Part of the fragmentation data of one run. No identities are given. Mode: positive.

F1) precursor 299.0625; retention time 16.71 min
- 281.1074 <100>
- 283.0379 <74>
- 263.2448 <41>
- 282.2851 <29>
- 253.1792 <29>
- 271.2650 <28>
- 199.0613 <15>
- 243.1139 <14>
- 225.2669 <7>
- 239.1437 <7>
- 148.8544 <6>
- 257.2556 <6>
- 221.8293 <6>
- 270.0956 <5>

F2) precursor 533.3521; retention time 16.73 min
- 515.4238 <100>
- 195.0058 <52>
- 477.4956 <39>
- 441.4202 <25>
- 525.5870 <23>
- 516.4957 <21>
- 445.3338 <16>
- 472.9914 <16>
- 475.4550 <15>
- 524.8722 <15>
- 490.3227 <15>
- 476.7113 <14>
- 486.9942 <14>
- 488.5714 <12>

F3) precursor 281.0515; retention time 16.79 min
- 263.2197 <100>
- 245.2327 <30>
- 264.1942 <19>
- 235.2389 <8>
- 225.2269 <8>
- 221.2597 <6>
- 179.1214 <5>
- 223.1644 <5>
- 165.1346 <5>
- 141.0142 <5>
- 123.1084 <5>
- 110.9721 <4>
- 109.0145 <4>
- 139.0360 <4>

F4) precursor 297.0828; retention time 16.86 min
- 280.9818 <100>
- 279.3080 <86>
- 219.0706 <60>
- 261.3179 <37>
- 179.1456 <14>
- 137.0912 <12>
- 151.0956 <11>
- 191.2155 <11>
- 193.0788 <11>
- 181.0861 <10>
- 241.2268 <9>
- 175.1324 <8>
- 233.2246 <8>
- 237.1779 <7>

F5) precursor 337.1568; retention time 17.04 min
- 337.1567 <100>
- 319.2642 <6>
- 135.0821 <4>
- 95.0859 <3>
- 109.1012 <3>
- 123.1168 <3>
- 137.1324 <3>
- 149.0611 <3>
- 137.0972 <2>
- 115.0411 <2>
- 195.1265 <2>
- 181.9762 <2>
- 308.1408 <2>
- 300.7751 <2>

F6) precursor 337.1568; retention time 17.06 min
- 319.2787 <100>
- 277.1696 <12>
- 279.1176 <9>
- 215.1108 <8>
- 137.1738 <7>
- 239.2496 <7>
- 281.2887 <7>
- 123.0034 <5>
- 179.1417 <5>
- 97.0196 <5>
- 245.1794 <5>
- 295.1882 <4>
- 259.1637 <4>
- 153.0017 <4>

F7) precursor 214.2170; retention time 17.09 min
- 196.1232 <100>
- 197.1453 <84>
- 169.9967 <31>
- 168.2065 <31>
- 186.2177 <27>
- 112.0072 <21>
- 157.1576 <18>
- 179.0504 <16>
- 114.1006 <16>
- 71.0431 <15>
- 179.9830 <14>
- 97.1058 <13>
- 128.1267 <10>
- 87.9644 <8>

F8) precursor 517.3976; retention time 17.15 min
- 431.4025 <100>
- 487.4869 <56>
- 499.3935 <36>
- 461.4948 <21>
- 500.4461 <20>
- 457.3488 <11>
- 362.3892 <10>
- 363.4424 <9>
- 459.4921 <8>
- 454.4794 <8>
- 474.3806 <7>
- 361.6795 <6>
- 444.5016 <6>
- 327.4050 <6>

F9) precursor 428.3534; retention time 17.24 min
- 98.9842 <100>
- 208.9536 <30>
- 341.0195 <28>
- 359.0304 <19>
- 343.2228 <12>
- 149.0451 <10>
- 128.9532 <10>
- 361.9637 <8>
- 129.0556 <7>
- 273.8935 <6>
- 425.6961 <6>
- 330.8503 <6>
- 147.0480 <6>
- 274.7442 <6>

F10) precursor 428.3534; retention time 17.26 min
- 318.9005 <100>
- 411.2950 <79>
- 410.4060 <44>
- 341.0467 <41>
- 299.1797 <33>
- 270.2173 <27>
- 371.0340 <24>
- 269.2067 <24>
- 383.4684 <16>
- 402.1562 <16>
- 357.2133 <16>
- 355.1204 <15>
- 368.4019 <13>
- 366.7486 <13>

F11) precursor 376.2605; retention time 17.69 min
- 376.2572 <100>
- 358.3535 <22>
- 359.3163 <15>
- 293.2406 <8>
- 317.1977 <6>
- 235.1517 <5>
- 291.0008 <5>
- 255.1691 <4>
- 169.0891 <4>
- 331.1876 <4>
- 218.0587 <4>
- 261.2006 <4>
- 320.2894 <3>
- 216.0961 <3>

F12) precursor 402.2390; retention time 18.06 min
- 384.2499 <100>
- 385.3158 <100>
- 357.3677 <31>
- 347.1700 <25>
- 342.2888 <21>
- 339.2846 <20>
- 185.0691 <16>
- 283.2019 <16>
- 318.3334 <16>
- 366.3091 <15>
- 356.4111 <14>
- 346.1793 <12>
- 274.2438 <11>
- 125.1502 <11>

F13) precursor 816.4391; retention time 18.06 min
- 135.0807 <100>
- 136.0841 <37>
- 420.2241 <30>
- 419.2216 <18>
- 421.2251 <18>
- 184.0732 <15>
- 705.3801 <12>
- 157.1389 <8>
- 631.5753 <7>
- 111.9204 <7>
- 669.0925 <7>
- 423.7587 <7>
- 649.7252 <7>
- 402.9220 <7>

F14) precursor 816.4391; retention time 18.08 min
- 705.4388 <100>
- 631.6808 <89>
- 704.4253 <29>
- 420.2433 <15>
- 798.4970 <10>
- 516.5380 <6>
- 729.3735 <6>
- 799.7455 <5>
- 731.1835 <5>
- 772.7538 <4>
- 732.1478 <4>
- 306.9821 <4>
- 419.2309 <4>
- 255.2567 <3>

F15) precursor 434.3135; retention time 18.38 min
- 416.4017 <100>
- 323.0968 <72>
- 417.3614 <56>
- 321.1089 <54>
- 322.0092 <24>
- 377.4228 <20>
- 376.3451 <20>
- 389.3652 <16>
- 290.2791 <16>
- 392.4104 <13>
- 348.8989 <12>
- 325.0666 <12>
- 391.2175 <11>
- 406.3164 <11>

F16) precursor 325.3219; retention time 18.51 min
- 298.3247 <100>
- 307.2585 <80>
- 269.2501 <33>
- 289.3150 <20>
- 308.2369 <16>
- 268.3117 <12>
- 265.2859 <10>
- 255.2560 <7>
- 137.0902 <6>
- 205.1576 <6>
- 151.0653 <6>
- 270.1521 <6>
- 109.0520 <5>
- 297.2371 <5>

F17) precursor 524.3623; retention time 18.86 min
- 184.0739 <100>
- 185.0775 <25>
- 186.0782 <18>
- 506.3531 <3>
- 524.3663 <3>
- 104.1072 <1>

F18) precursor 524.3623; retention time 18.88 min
- 506.3770 <100>
- 183.9473 <98>
- 184.9539 <33>
- 185.9438 <26>
- 507.3489 <3>
- 504.3805 <3>
- 339.3691 <2>
- 124.9271 <2>

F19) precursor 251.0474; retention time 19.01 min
- 233.1587 <100>
- 123.0542 <20>
- 167.1489 <14>
- 151.0847 <7>
- 175.1235 <7>
- 177.1064 <7>
- 193.1592 <5>
- 181.1166 <4>
- 165.1613 <4>
- 195.2290 <4>
- 191.2393 <4>
- 163.1375 <4>
- 139.0859 <4>
- 209.2552 <4>

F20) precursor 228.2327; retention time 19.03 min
- 211.1891 <100>
- 210.2230 <84>
- 193.1910 <38>
- 186.1995 <35>
- 88.0960 <23>
- 182.1823 <23>
- 136.1227 <16>
- 175.1177 <15>
- 128.0731 <15>
- 196.2033 <14>
- 100.0565 <10>
- 194.1226 <10>
- 170.1947 <10>
- 141.0476 <8>

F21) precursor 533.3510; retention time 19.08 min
- 515.4850 <100>
- 392.3703 <85>
- 475.3710 <54>
- 525.1021 <37>
- 447.2265 <30>
- 516.7322 <25>
- 459.4487 <24>
- 477.4530 <24>
- 473.4782 <24>
- 489.9366 <22>
- 480.7802 <21>
- 393.3666 <19>
- 182.1017 <14>
- 431.3132 <13>

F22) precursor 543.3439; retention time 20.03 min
- 485.3123 <100>
- 535.0486 <97>
- 525.3795 <35>
- 283.2065 <19>
- 215.0719 <16>
- 526.3322 <11>
- 430.3344 <10>
- 482.9496 <7>
- 499.8085 <6>
- 404.4548 <6>
- 431.4389 <6>
- 216.1405 <6>
- 534.2575 <5>
- 403.4037 <5>

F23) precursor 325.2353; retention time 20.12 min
- 298.3563 <100>
- 307.2800 <60>
- 284.3071 <11>
- 123.0794 <11>
- 289.3157 <11>
- 269.1605 <9>
- 267.2483 <7>
- 205.1200 <6>
- 181.0485 <5>
- 308.3044 <5>
- 265.2638 <5>
- 109.0894 <5>
- 279.2639 <4>
- 165.1362 <4>

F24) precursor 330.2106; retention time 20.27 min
- 312.2719 <100>
- 270.2948 <45>
- 313.2805 <44>
- 253.0807 <25>
- 85.0207 <18>
- 288.2936 <13>
- 255.1168 <12>
- 202.1767 <12>
- 190.0650 <9>
- 238.2618 <8>
- 256.2363 <8>
- 295.3326 <8>
- 273.0536 <8>
- 272.1695 <8>

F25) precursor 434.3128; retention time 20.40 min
- 184.0737 <100>
- 125.0000 <95>
- 98.9842 <86>
- 128.9547 <11>
- 302.8074 <9>
- 328.3078 <8>
- 380.0911 <8>
- 143.8751 <8>
- 210.9519 <8>
- 96.9723 <7>
- 117.1268 <7>

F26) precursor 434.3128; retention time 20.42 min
- 416.4812 <100>
- 323.0273 <81>
- 417.2238 <47>
- 203.2088 <35>
- 425.5051 <33>
- 325.0748 <24>
- 389.4315 <23>
- 376.3235 <23>
- 349.1377 <19>
- 169.0957 <18>
- 184.0885 <18>
- 322.2387 <17>
- 374.7059 <17>
- 125.0590 <16>

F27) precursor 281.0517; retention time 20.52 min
- 263.2200 <100>
- 264.2913 <53>
- 245.2478 <26>
- 246.2436 <18>
- 179.1424 <12>
- 235.2619 <9>
- 122.9905 <8>
- 151.0769 <7>
- 207.2620 <6>
- 111.0489 <6>
- 223.1793 <5>
- 171.1719 <5>
- 137.1822 <4>
- 95.1333 <4>

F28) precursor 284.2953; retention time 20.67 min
- 266.2721 <100>
- 254.3012 <38>
- 267.2656 <32>
- 249.3092 <16>
- 95.0900 <12>
- 137.0363 <11>
- 81.0367 <10>
- 229.1639 <9>
- 123.0326 <8>
- 242.1387 <8>
- 151.1746 <6>
- 97.1177 <6>
- 109.1215 <6>
- 201.0561 <6>

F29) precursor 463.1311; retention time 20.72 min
- 445.3214 <100>
- 446.2023 <49>
- 255.1458 <23>
- 403.3387 <16>
- 444.3358 <15>
- 405.3838 <13>
- 333.3092 <9>
- 197.1316 <9>
- 387.3737 <9>
- 341.2161 <7>
- 417.7645 <6>
- 434.8631 <6>
- 237.0370 <5>
- 447.0445 <5>

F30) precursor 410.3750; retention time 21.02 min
- 350.3273 <100>
- 369.1627 <38>
- 392.3082 <38>
- 393.4330 <21>
- 352.4341 <18>
- 351.3085 <6>
- 375.2803 <4>
- 309.1965 <4>
- 148.0622 <3>
- 216.9629 <3>
- 365.3741 <3>
- 130.0788 <3>
- 325.2243 <3>
- 366.3083 <3>

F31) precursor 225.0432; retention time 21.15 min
- 166.9576 <100>
- 105.0336 <15>
- 209.0298 <11>
- 147.0449 <6>
- 182.1532 <6>
- 207.1863 <6>
- 197.0956 <5>
- 151.1228 <5>
- 207.1498 <5>
- 123.1154 <4>
- 165.1361 <4>
- 184.9694 <4>
- 138.1476 <3>
- 135.1171 <3>

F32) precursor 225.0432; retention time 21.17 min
- 207.1231 <100>
- 189.2394 <21>
- 165.0654 <18>
- 179.1897 <17>
- 209.0691 <11>
- 123.1091 <10>
- 183.0736 <10>
- 129.0711 <9>
- 155.0738 <8>
- 208.2425 <8>
- 137.0039 <6>
- 167.0514 <5>
- 139.1029 <5>
- 95.0320 <4>

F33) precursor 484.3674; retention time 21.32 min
- 467.4539 <100>
- 103.9966 <95>
- 466.3717 <66>
- 105.0880 <50>
- 423.3241 <48>
- 424.3898 <30>
- 106.0975 <16>
- 425.4367 <16>
- 439.5254 <15>
- 441.0016 <12>
- 133.0695 <11>
- 426.3600 <10>
- 403.3334 <10>
- 284.2821 <10>

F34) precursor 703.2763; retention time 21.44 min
- 617.3294 <100>
- 235.1468 <18>
- 469.3603 <18>
- 383.2807 <16>
- 199.0817 <11>
- 618.3412 <10>
- 531.2711 <8>
- 401.1446 <6>
- 184.0576 <5>
- 685.5380 <4>
- 217.0984 <4>
- 149.0251 <4>
- 537.3006 <4>
- 451.2972 <3>

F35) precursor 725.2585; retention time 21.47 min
- 627.6573 <100>
- 666.5795 <75>
- 707.5684 <51>
- 708.5574 <28>
- 626.8362 <27>
- 640.3857 <24>
- 664.2419 <18>
- 641.5042 <17>
- 706.6536 <17>
- 690.5820 <16>
- 689.6910 <16>
- 593.3896 <14>
- 449.9208 <11>
- 295.7993 <11>

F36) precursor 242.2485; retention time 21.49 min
- 224.1811 <100>
- 200.1516 <83>
- 225.2553 <63>
- 207.2163 <52>
- 187.1702 <44>
- 169.1430 <34>
- 152.0989 <26>
- 197.0668 <25>
- 171.0524 <21>
- 214.0580 <20>
- 201.0431 <17>
- 95.0841 <17>
- 128.0933 <16>
- 183.0363 <14>

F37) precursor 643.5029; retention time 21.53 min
- 643.5034 <100>
- 531.3775 <47>
- 445.3170 <23>
- 557.4420 <13>
- 489.3801 <10>
- 475.3145 <4>
- 377.2547 <4>
- 501.3792 <3>
- 378.2630 <1>
- 514.3866 <1>
- 571.4602 <1>
- 628.4746 <1>
- 458.3246 <1>
- 570.4488 <1>

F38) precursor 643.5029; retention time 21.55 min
- 531.3690 <100>
- 557.4150 <17>
- 445.3041 <11>
- 378.2331 <6>
- 489.3744 <5>
- 501.3380 <4>
- 475.3386 <3>
- 482.2831 <2>
- 613.6155 <2>
- 377.2385 <2>
- 490.4261 <1>
- 532.2593 <1>
- 583.2427 <1>
- 514.4516 <1>

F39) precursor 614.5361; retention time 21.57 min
- 502.4881 <100>
- 475.4865 <32>
- 503.4882 <21>
- 460.4707 <12>
- 597.5740 <9>
- 476.4973 <8>
- 461.4633 <4>
- 596.5508 <4>
- 363.4348 <4>
- 529.4329 <3>
- 140.0743 <2>
- 482.3887 <2>
- 599.5722 <2>
- 555.3172 <2>

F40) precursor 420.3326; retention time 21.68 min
- 403.3021 <100>
- 266.2987 <79>
- 171.0996 <43>
- 267.2902 <4>
- 401.7042 <2>

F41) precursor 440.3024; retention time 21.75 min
- 268.2917 <100>
- 266.2849 <71>
- 286.3018 <38>
- 267.2882 <38>
- 422.2943 <22>
- 440.3038 <20>
- 284.2953 <20>
- 366.2674 <15>
- 285.2989 <15>
- 155.0113 <4>
- 365.2648 <3>
- 364.2621 <2>
- 157.0155 <1>
- 420.2882 <1>

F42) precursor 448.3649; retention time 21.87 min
- 171.0475 <100>
- 403.3110 <35>
- 430.3056 <18>
- 431.2373 <12>
- 308.2188 <9>
- 438.8718 <5>
- 335.3206 <4>
- 389.2163 <4>
- 402.3752 <3>
- 413.2538 <3>
- 290.2562 <3>
- 404.1843 <2>
- 371.0283 <2>
- 289.3020 <2>

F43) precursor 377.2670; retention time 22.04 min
- 359.3507 <100>
- 195.0902 <87>
- 271.0558 <22>
- 133.0666 <21>
- 177.1086 <17>
- 251.1299 <16>
- 360.2652 <16>
- 89.0466 <14>
- 317.1646 <14>
- 315.2838 <13>
- 319.3060 <13>
- 235.1680 <11>
- 321.1876 <11>
- 165.1561 <10>

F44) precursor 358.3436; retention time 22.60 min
- 340.3595 <100>
- 128.9536 <33>
- 284.7054 <31>
- 302.1901 <30>
- 283.0956 <29>
- 347.1328 <29>
- 354.2148 <28>
- 200.2022 <28>
- 261.0634 <27>

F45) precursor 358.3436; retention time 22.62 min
- 358.3413 <100>
- 341.2920 <77>
- 340.3274 <69>
- 302.3339 <25>
- 186.1497 <18>
- 233.0023 <18>
- 326.3229 <16>
- 268.7651 <12>
- 234.0383 <10>
- 303.2465 <10>
- 245.9530 <8>
- 247.2654 <8>
- 125.0455 <7>
- 156.1437 <7>

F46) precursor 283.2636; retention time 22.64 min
- 266.2594 <100>
- 248.2455 <61>
- 265.2202 <60>
- 247.3012 <19>
- 213.2398 <7>
- 177.1677 <7>
- 95.0483 <5>
- 237.2763 <5>
- 135.1595 <5>
- 123.0960 <5>
- 151.1349 <5>
- 227.1844 <5>
- 109.1107 <4>
- 169.1392 <4>

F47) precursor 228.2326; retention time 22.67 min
- 210.1440 <100>
- 211.1473 <53>
- 193.2466 <45>
- 191.8828 <42>
- 128.1403 <36>
- 130.1098 <24>
- 113.9675 <17>
- 186.1877 <16>
- 175.1322 <16>
- 200.1794 <15>
- 202.9994 <14>
- 123.1159 <9>
- 174.1331 <9>
- 139.0554 <7>

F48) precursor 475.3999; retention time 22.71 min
- 363.3192 <100>
- 321.3076 <25>
- 460.4163 <20>
- 364.3152 <12>
- 403.4972 <8>
- 419.3592 <4>
- 322.3524 <4>
- 461.4960 <4>
- 457.4101 <4>
- 209.1345 <3>
- 404.4787 <2>
- 376.4099 <2>
- 458.4151 <2>

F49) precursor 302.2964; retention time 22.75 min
- 285.2640 <100>
- 284.2994 <79>
- 201.0954 <30>
- 149.0943 <5>
- 219.2193 <4>
- 266.3281 <3>
- 286.2908 <3>
- 64.0273 <2>
- 282.3336 <2>
- 233.2095 <2>
- 256.2828 <2>
- 275.2744 <2>
- 267.1894 <2>
- 188.9920 <2>

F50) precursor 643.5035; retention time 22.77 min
- 531.4755 <100>
- 557.5578 <83>
- 490.4818 <35>
- 613.6830 <28>
- 475.3854 <20>
- 587.5159 <18>
- 378.2951 <16>
- 460.4944 <13>
- 445.4040 <9>
- 625.5513 <9>
- 501.4687 <8>
- 488.4725 <5>
- 615.6590 <4>
- 556.5892 <4>

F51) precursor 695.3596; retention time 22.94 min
- 678.5887 <100>
- 677.6022 <81>
- 610.4880 <73>
- 686.5750 <51>
- 621.6321 <46>
- 637.0148 <38>
- 651.8937 <33>
- 615.1086 <30>
- 659.6993 <28>
- 435.4130 <27>
- 580.4208 <26>
- 611.3681 <25>
- 639.4288 <24>
- 415.2915 <22>

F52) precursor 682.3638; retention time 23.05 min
- 581.2437 <100>
- 637.3068 <50>
- 525.1812 <15>
- 184.0745 <4>
- 393.0896 <3>
- 217.8316 <2>
- 670.6085 <2>
- 96.0577 <2>
- 106.8649 <2>
- 137.1778 <2>
- 320.1674 <2>
- 164.1372 <2>
- 232.0948 <2>
- 555.3665 <2>

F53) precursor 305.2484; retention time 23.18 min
- 259.2428 <100>
- 203.1336 <25>
- 202.1313 <25>
- 179.1070 <24>
- 287.2381 <18>
- 151.0757 <17>
- 135.0807 <17>
- 149.0966 <13>
- 175.1122 <12>
- 177.1646 <8>
- 109.1011 <8>
- 201.1278 <7>
- 165.0919 <6>
- 95.0853 <6>

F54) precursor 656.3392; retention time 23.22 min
- 639.4100 <100>
- 611.4632 <36>
- 638.4194 <16>
- 599.2635 <6>
- 597.8436 <5>
- 484.4253 <4>
- 389.2135 <3>
- 613.4078 <3>
- 640.1008 <3>
- 482.2867 <3>
- 542.4641 <3>
- 162.2025 <3>
- 505.3912 <3>
- 411.2785 <2>

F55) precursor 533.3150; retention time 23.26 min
- 515.4709 <100>
- 473.3482 <24>
- 475.4291 <24>
- 524.8205 <15>
- 434.1216 <15>
- 488.4398 <12>
- 459.3105 <11>
- 522.4078 <10>
- 474.3836 <10>
- 195.0462 <9>
- 448.2390 <8>
- 124.9620 <8>
- 451.1684 <8>
- 431.2715 <8>

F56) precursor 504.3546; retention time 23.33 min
- 241.2168 <100>
- 341.3059 <49>
- 461.2651 <32>
- 101.0597 <25>
- 164.0088 <23>
- 120.9662 <19>
- 445.2686 <8>
- 287.1499 <8>
- 363.2884 <3>
- 195.0026 <3>
- 128.9535 <2>
- 427.3009 <2>
- 504.3477 <2>
- 95.0852 <2>

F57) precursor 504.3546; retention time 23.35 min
- 241.1753 <100>
- 461.2609 <90>
- 487.3686 <47>
- 287.1719 <14>
- 427.4775 <13>
- 486.4700 <13>
- 445.4184 <10>
- 163.8280 <10>
- 462.3802 <9>
- 485.6909 <4>
- 469.5204 <3>
- 459.5229 <3>
- 378.3160 <3>
- 391.3546 <3>

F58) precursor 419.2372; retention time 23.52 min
- 297.0956 <100>
- 221.0553 <44>
- 116.9572 <34>
- 193.0196 <23>
- 401.2500 <16>
- 219.0730 <8>
- 363.1382 <6>
- 181.0934 <3>
- 345.3027 <3>
- 166.9870 <3>
- 323.1531 <3>
- 275.1962 <2>
- 402.3320 <2>
- 341.1915 <2>

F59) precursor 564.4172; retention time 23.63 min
- 480.4113 <100>
- 508.4183 <44>
- 481.3970 <27>
- 509.4695 <8>
- 547.4241 <6>
- 546.4644 <6>
- 424.3955 <2>
- 505.4323 <2>
- 462.5255 <2>
- 479.3704 <1>
- 507.4658 <1>
- 490.5159 <1>
- 364.2962 <1>
- 504.2414 <1>

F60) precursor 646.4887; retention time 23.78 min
- 534.3710 <100>
- 631.4867 <24>
- 599.4825 <22>
- 475.4673 <12>
- 541.5351 <10>
- 535.4999 <8>
- 492.4241 <7>
- 574.4736 <5>
- 628.6754 <3>
- 487.4021 <3>
- 632.5582 <3>
- 600.7609 <2>
- 518.4780 <2>
- 629.7769 <2>

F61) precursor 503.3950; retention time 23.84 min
- 391.2884 <100>
- 443.2972 <55>
- 461.3803 <43>
- 349.3233 <36>
- 486.4397 <35>
- 485.4236 <31>
- 377.2280 <22>
- 488.5236 <16>
- 458.8064 <10>
- 445.4071 <9>
- 392.2703 <8>
- 350.3496 <8>
- 487.3914 <6>
- 441.3831 <6>

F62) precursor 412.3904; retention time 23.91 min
- 352.3383 <100>
- 394.3673 <67>
- 395.3690 <34>
- 367.2878 <21>
- 396.2443 <12>
- 350.3840 <12>
- 349.3141 <8>
- 217.0695 <6>
- 301.2550 <6>
- 130.0468 <6>
- 380.3421 <5>
- 323.2651 <5>
- 355.1525 <5>
- 325.2908 <5>

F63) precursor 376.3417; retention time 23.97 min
- 130.9893 <100>
- 113.0614 <29>
- 302.2494 <22>
- 359.4052 <16>
- 83.0462 <15>
- 358.4165 <14>
- 156.1639 <10>
- 293.2776 <8>
- 85.0744 <8>
- 137.0391 <6>
- 95.0196 <6>
- 331.3744 <5>
- 109.0467 <4>
- 99.1334 <4>

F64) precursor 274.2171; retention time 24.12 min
- 257.2000 <100>
- 239.1503 <30>
- 202.1410 <13>
- 204.1102 <10>
- 196.1384 <10>
- 135.1734 <7>
- 123.1006 <7>
- 229.0823 <6>
- 228.1470 <6>
- 165.2060 <6>
- 163.1386 <6>
- 194.0927 <5>
- 217.1059 <5>
- 218.1117 <5>

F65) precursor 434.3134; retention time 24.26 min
- 416.3985 <100>
- 417.3697 <76>
- 322.9764 <48>
- 398.7592 <37>
- 389.3866 <35>
- 376.3931 <33>
- 374.3764 <28>
- 320.9229 <25>
- 375.3880 <24>
- 399.3835 <20>
- 211.0839 <19>
- 393.2674 <19>
- 371.3512 <18>
- 425.4006 <15>

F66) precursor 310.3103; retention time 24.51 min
- 310.3087 <100>
- 292.2683 <87>
- 280.2951 <43>
- 293.2896 <41>
- 275.3155 <9>
- 254.3189 <8>
- 252.2670 <8>
- 166.1401 <8>
- 123.1240 <6>
- 239.2283 <6>
- 95.0302 <5>
- 180.0993 <5>
- 165.0441 <5>
- 251.1947 <5>

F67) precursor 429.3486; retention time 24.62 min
- 412.4280 <100>
- 370.3932 <96>
- 318.8831 <90>
- 341.0653 <83>
- 369.3399 <69>
- 373.4275 <66>
- 411.3434 <62>
- 327.1514 <49>
- 387.3024 <22>
- 371.0861 <22>
- 342.1212 <21>
- 313.3369 <20>
- 219.1359 <19>
- 359.0487 <17>

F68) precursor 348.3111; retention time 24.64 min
- 330.3216 <100>
- 331.2880 <94>
- 305.0395 <44>
- 230.1440 <39>
- 293.0878 <31>
- 150.9766 <30>
- 288.2695 <30>
- 291.2305 <28>
- 316.9231 <23>
- 191.2175 <21>
- 275.1835 <21>
- 152.1399 <20>
- 249.2904 <19>
- 303.2661 <17>

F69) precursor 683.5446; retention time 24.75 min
- 341.0200 <100>
- 301.2122 <66>
- 429.1016 <53>
- 355.0683 <52>
- 359.0354 <46>
- 538.3070 <41>
- 403.9415 <40>
- 263.2758 <40>
- 167.1660 <37>
- 103.0441 <36>
- 528.0536 <36>
- 418.3252 <35>
- 253.1507 <35>
- 253.1248 <35>

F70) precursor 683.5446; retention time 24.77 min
- 429.1333 <100>
- 647.5163 <77>
- 665.4269 <55>
- 666.5379 <42>
- 625.4265 <42>
- 623.4926 <33>
- 624.5640 <23>
- 427.2858 <21>
- 585.5624 <19>
- 667.2934 <19>
- 426.1757 <18>
- 437.2539 <18>
- 301.2640 <17>
- 620.5941 <17>

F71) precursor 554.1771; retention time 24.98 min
- 537.4357 <100>
- 536.4689 <20>
- 535.7216 <4>
- 491.4736 <3>
- 369.3824 <3>
- 496.2409 <2>
- 371.1910 <2>
- 473.4522 <2>
- 492.4439 <2>
- 501.3383 <2>
- 519.3109 <2>
- 449.3976 <2>
- 509.5304 <2>
- 495.3910 <1>

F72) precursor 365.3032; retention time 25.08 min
- 347.2480 <100>
- 97.0228 <22>
- 122.9984 <14>
- 165.1501 <12>
- 253.1622 <12>
- 307.1848 <11>
- 329.3170 <11>
- 207.1911 <9>
- 309.2061 <9>
- 299.3510 <8>
- 348.2430 <8>
- 321.1997 <7>
- 291.2314 <7>
- 231.1450 <7>

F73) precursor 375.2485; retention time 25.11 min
- 301.2119 <100>
- 302.1871 <63>
- 293.1863 <39>
- 137.0189 <33>
- 375.2465 <29>
- 292.2028 <25>
- 128.9537 <14>
- 358.2489 <13>
- 149.0593 <10>
- 209.1291 <9>
- 109.1012 <6>
- 150.9142 <5>
- 173.1919 <5>
- 183.1525 <4>

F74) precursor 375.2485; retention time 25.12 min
- 301.3005 <100>
- 357.3260 <38>
- 359.1096 <22>
- 137.0381 <21>
- 358.3747 <20>
- 291.1486 <9>
- 293.2499 <9>
- 319.2583 <9>
- 317.1967 <8>
- 302.2468 <7>
- 149.0930 <6>
- 289.1526 <6>
- 305.2589 <4>
- 347.3850 <4>

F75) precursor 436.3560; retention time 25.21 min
- 436.3501 <100>
- 391.3619 <12>
- 419.3635 <11>
- 418.3077 <9>
- 124.9626 <6>
- 184.1040 <5>
- 350.9694 <3>
- 323.0421 <2>
- 376.4221 <2>
- 377.4197 <2>
- 185.0945 <2>
- 277.2968 <2>
- 334.1841 <2>
- 400.2614 <2>

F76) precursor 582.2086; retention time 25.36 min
- 371.0967 <100>
- 497.4149 <37>
- 498.4332 <28>
- 519.3094 <12>
- 525.4743 <10>
- 564.4415 <10>
- 526.4961 <7>
- 255.2175 <7>
- 565.3996 <6>
- 496.3873 <6>
- 222.9868 <4>
- 354.9647 <3>
- 537.4588 <2>
- 469.9458 <2>

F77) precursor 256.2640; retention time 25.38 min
- 256.2603 <100>
- 238.2151 <47>
- 239.1909 <38>
- 196.1299 <28>
- 113.1242 <8>
- 164.9971 <7>
- 221.2470 <7>
- 153.0609 <6>
- 200.1562 <6>
- 98.9898 <5>
- 213.1870 <5>
- 104.9324 <5>
- 239.8040 <5>
- 137.1279 <4>

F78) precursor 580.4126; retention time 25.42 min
- 496.4257 <100>
- 524.4435 <22>
- 497.4599 <14>
- 562.4010 <6>
- 525.3782 <4>
- 376.2893 <4>
- 478.4503 <3>
- 440.4382 <2>
- 563.5509 <2>

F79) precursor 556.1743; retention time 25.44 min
- 538.3453 <100>
- 539.4507 <89>
- 513.3334 <33>
- 471.1327 <19>
- 547.7951 <18>
- 498.3697 <18>
- 163.9766 <13>
- 548.5915 <12>
- 311.3722 <12>
- 521.3118 <11>
- 471.8887 <10>
- 484.5915 <10>
- 546.8719 <9>
- 433.4602 <9>

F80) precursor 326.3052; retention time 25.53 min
- 326.3098 <100>
- 267.2688 <75>
- 298.3110 <43>
- 109.1012 <38>
- 95.0854 <26>
- 97.1012 <17>
- 164.9212 <16>
- 266.9907 <15>
- 123.1169 <14>
- 308.2954 <11>
- 111.1169 <9>
- 249.2575 <9>
- 224.9790 <6>
- 266.0076 <6>

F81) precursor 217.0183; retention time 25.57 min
- 173.1004 <100>
- 157.0305 <75>
- 155.0989 <71>
- 199.0728 <62>
- 133.1337 <10>
- 189.1101 <9>
- 130.1023 <8>
- 135.0619 <6>
- 114.9839 <5>
- 185.0436 <4>
- 158.1133 <4>
- 175.0751 <4>
- 176.0256 <3>
- 129.1060 <3>

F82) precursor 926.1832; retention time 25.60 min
- 552.0765 <100>
- 570.1711 <30>
- 340.0912 <11>
- 909.2684 <9>
- 740.7734 <6>
- 840.6436 <6>
- 841.2853 <6>
- 869.2293 <5>
- 866.7748 <5>
- 881.7734 <5>
- 442.2972 <4>
- 907.3935 <4>
- 521.3430 <4>
- 665.5465 <4>

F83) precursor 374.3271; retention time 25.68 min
- 356.3813 <100>
- 357.3045 <91>
- 358.1388 <20>
- 339.3660 <14>
- 338.3518 <12>
- 314.3684 <10>
- 311.2457 <8>
- 245.2536 <7>
- 329.2658 <6>
- 122.0939 <6>
- 260.1629 <4>
- 289.1984 <4>
- 300.3224 <4>
- 146.0800 <4>

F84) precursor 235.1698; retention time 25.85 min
- 193.0388 <100>
- 217.2288 <66>
- 179.1357 <56>
- 131.0667 <25>
- 105.1163 <22>
- 135.0705 <22>
- 113.0929 <16>
- 218.1152 <16>
- 128.9159 <15>
- 175.1782 <15>
- 108.9799 <12>
- 151.1182 <12>
- 165.0526 <10>
- 164.1723 <10>

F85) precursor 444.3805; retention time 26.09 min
- 176.9927 <100>
- 164.9209 <26>
- 128.9534 <21>
- 268.1029 <21>
- 134.0748 <20>
- 187.0844 <20>
- 421.9924 <20>
- 204.1086 <20>
- 150.0928 <19>
- 120.9490 <18>
- 237.8550 <18>
- 123.8641 <16>
- 183.9847 <16>

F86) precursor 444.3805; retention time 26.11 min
- 427.4297 <100>
- 426.4435 <79>
- 429.1693 <47>
- 177.0560 <29>
- 383.7807 <16>
- 323.2184 <13>
- 241.3036 <13>
- 399.3788 <12>
- 389.3079 <12>
- 409.3973 <12>
- 313.2397 <12>
- 386.3362 <11>
- 358.9212 <11>
- 314.1355 <11>

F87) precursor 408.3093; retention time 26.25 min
- 250.1628 <100>
- 221.1801 <89>
- 266.1761 <64>
- 362.3591 <64>
- 249.1857 <30>
- 406.3111 <28>
- 222.1632 <22>
- 363.2910 <17>
- 390.3829 <15>
- 220.2755 <13>
- 391.4092 <10>
- 294.2620 <9>
- 334.3402 <8>
- 248.1873 <4>

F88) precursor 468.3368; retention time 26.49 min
- 468.3367 <100>
- 296.3232 <96>
- 450.3262 <69>
- 314.3337 <54>
- 294.3163 <51>
- 295.3197 <40>
- 312.3270 <23>
- 394.3002 <20>
- 313.3303 <19>
- 393.2980 <6>
- 449.3235 <5>
- 448.3227 <3>
- 155.0113 <2>
- 392.2966 <2>

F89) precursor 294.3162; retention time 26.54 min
- 276.2930 <100>
- 277.2469 <69>
- 248.2319 <27>
- 221.0603 <23>
- 266.2537 <20>
- 249.2876 <13>
- 241.1873 <12>
- 150.9776 <12>
- 167.1650 <12>
- 125.1001 <12>
- 83.9973 <11>
- 250.2316 <10>
- 83.1082 <10>
- 112.0009 <8>

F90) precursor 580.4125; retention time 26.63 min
- 496.3909 <100>
- 497.4655 <17>
- 562.4174 <13>
- 524.4919 <9>
- 525.4465 <3>
- 563.4951 <3>
- 495.4590 <3>
- 478.5232 <2>
- 519.2600 <2>
- 564.2911 <2>
- 527.5047 <1>
- 395.3064 <1>
- 544.3486 <1>
- 440.3915 <1>

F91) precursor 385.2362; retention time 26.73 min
- 324.3112 <100>
- 367.3597 <26>
- 287.0940 <4>
- 340.3132 <3>
- 325.1519 <3>
- 349.3334 <3>
- 327.3107 <2>
- 341.2360 <2>
- 366.4332 <2>
- 329.1598 <2>
- 297.0146 <2>
- 343.1213 <2>
- 139.0995 <1>
- 255.1339 <1>

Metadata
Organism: Homo sapiens
Mass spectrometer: LTQ Orbitrap Velos
Study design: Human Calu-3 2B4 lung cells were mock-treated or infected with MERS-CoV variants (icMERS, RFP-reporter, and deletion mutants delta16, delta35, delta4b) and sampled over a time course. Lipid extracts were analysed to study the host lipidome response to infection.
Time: 0 hours
Method: lipidomics, positive mode
Treatment: icMERS-CoV infection
Material: Calu-3 2B4 cells
Dataset: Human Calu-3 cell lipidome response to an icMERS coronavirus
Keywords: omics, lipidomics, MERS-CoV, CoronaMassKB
